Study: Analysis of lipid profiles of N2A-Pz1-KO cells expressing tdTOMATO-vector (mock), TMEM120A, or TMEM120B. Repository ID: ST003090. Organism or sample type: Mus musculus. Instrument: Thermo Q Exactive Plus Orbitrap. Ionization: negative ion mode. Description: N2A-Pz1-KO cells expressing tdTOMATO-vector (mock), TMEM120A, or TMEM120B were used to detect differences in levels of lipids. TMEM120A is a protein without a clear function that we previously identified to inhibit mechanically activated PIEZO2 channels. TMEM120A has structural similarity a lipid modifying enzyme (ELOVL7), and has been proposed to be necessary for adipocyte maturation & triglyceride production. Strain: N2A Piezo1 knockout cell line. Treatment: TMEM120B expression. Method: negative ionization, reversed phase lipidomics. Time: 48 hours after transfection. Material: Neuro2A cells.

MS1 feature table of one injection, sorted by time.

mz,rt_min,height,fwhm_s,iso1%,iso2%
1124.718,12.71,1.0e5,7,49,-
822.534,12.71,7.9e4,23,-,-
803.508,12.71,6.5e4,6,-,-
646.407,12.71,5.4e4,8,-,-
792.520,12.72,1.1e5,8,-,-
324.299,12.72,1.0e5,13,-,-
290.969,12.72,7.2e4,30,-,-
986.782,12.72,6.4e4,9,-,-
946.016,12.72,5.7e4,11,-,-
808.573,12.73,1.4e5,12,-,-
695.467,12.73,6.2e4,17,50,-
897.552,12.74,2.6e5,10,-,-
671.465,12.74,2.2e5,15,-,-
1123.714,12.74,1.6e5,9,-,-
1063.691,12.75,9.0e4,7,-,-
926.537,12.75,8.9e4,9,-,-
938.571,12.75,5.8e4,18,-,-
911.526,12.75,5.4e4,9,-,-
820.524,12.75,4.7e4,4,-,-
257.240,12.76,1.2e5,9,-,-
746.507,12.76,1.1e5,9,-,-
345.288,12.76,6.5e4,10,-,-
484.270,12.76,4.9e4,5,-,-
582.367,12.76,4.9e4,6,-,-
864.502,12.77,1.6e5,10,40,-
738.486,12.77,1.4e5,9,-,-
848.557,12.77,7.7e4,10,-,-
823.591,12.77,6.8e4,12,-,-
919.510,12.77,6.5e4,7,-,-
1082.687,12.77,6.3e4,7,-,-
439.415,12.77,6.1e4,20,-,-
946.532,12.77,5.0e4,6,-,-
787.551,12.77,3.0e5,15,-,-
1025.558,12.77,2.1e5,11,54,24
927.541,12.77,5.3e4,11,-,-
501.358,12.78,1.5e5,8,40,-
937.567,12.78,1.0e5,21,-,-
809.576,12.78,7.2e4,10,-,-
361.311,12.79,1.6e5,11,-,-
605.455,12.79,1.4e5,7,35,-
